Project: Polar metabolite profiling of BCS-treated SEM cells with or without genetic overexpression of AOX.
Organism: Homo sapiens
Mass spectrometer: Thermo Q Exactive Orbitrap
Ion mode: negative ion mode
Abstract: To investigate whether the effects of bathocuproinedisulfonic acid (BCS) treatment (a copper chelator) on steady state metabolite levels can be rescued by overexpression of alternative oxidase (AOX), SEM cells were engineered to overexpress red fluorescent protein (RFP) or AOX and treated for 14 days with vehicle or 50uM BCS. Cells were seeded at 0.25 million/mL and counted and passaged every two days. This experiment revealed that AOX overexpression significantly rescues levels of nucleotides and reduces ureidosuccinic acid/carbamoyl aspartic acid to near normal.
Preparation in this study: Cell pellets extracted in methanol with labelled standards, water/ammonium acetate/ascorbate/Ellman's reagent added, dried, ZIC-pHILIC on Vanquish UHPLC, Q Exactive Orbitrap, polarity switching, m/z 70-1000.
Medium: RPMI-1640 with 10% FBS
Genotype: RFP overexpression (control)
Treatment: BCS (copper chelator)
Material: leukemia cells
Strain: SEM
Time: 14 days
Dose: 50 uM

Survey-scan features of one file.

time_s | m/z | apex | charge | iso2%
732 | 402.995 | 6.2e4 | - | -
733 | 351.057 | 1.9e5 | - | -
733 | 437.924 | 7.4e4 | 1 | -
733 | 290.968 | 1.7e5 | - | -
733 | 372.971 | 1.2e5 | - | -
733 | 173.082 | 7.6e4 | - | -
733 | 443.020 | 7.3e4 | - | -
735 | 112.988 | 2.2e5 | - | -
735 | 197.914 | 2.0e5 | - | -
735 | 415.955 | 1.7e5 | - | -
735 | 363.038 | 1.4e5 | 1 | -
735 | 294.994 | 9.9e4 | - | -
736 | 240.871 | 6.0e4 | - | -
737 | 108.004 | 8.3e5 | - | -
737 | 207.015 | 3.0e5 | - | -
737 | 163.025 | 2.5e5 | - | -
737 | 277.056 | 6.3e4 | - | -
738 | 248.973 | 4.0e5 | - | -
738 | 197.969 | 1.3e5 | - | -
738 | 157.051 | 1.1e5 | - | -
738 | 236.998 | 6.3e4 | - | -
738 | 99.045 | 6.2e4 | - | -
740 | 129.030 | 1.7e5 | - | -
740 | 414.972 | 1.5e5 | - | -
740 | 94.994 | 7.7e4 | - | -
740 | 388.966 | 5.9e4 | - | -
741 | 338.989 | 4.5e5 | - | -
741 | 197.974 | 6.4e5 | - | -
741 | 153.990 | 3.8e5 | - | -
741 | 108.992 | 3.0e5 | - | -
741 | 143.071 | 1.7e5 | - | -
741 | 440.945 | 1.1e5 | - | -
741 | 245.039 | 6.6e4 | - | -
743 | 197.913 | 7.9e5 | - | -
743 | 219.968 | 5.3e5 | - | -
743 | 153.946 | 1.9e5 | - | -
743 | 154.985 | 1.7e5 | - | -
743 | 154.006 | 1.4e5 | - | -
743 | 235.942 | 1.4e5 | - | -
743 | 198.016 | 1.4e5 | - | -
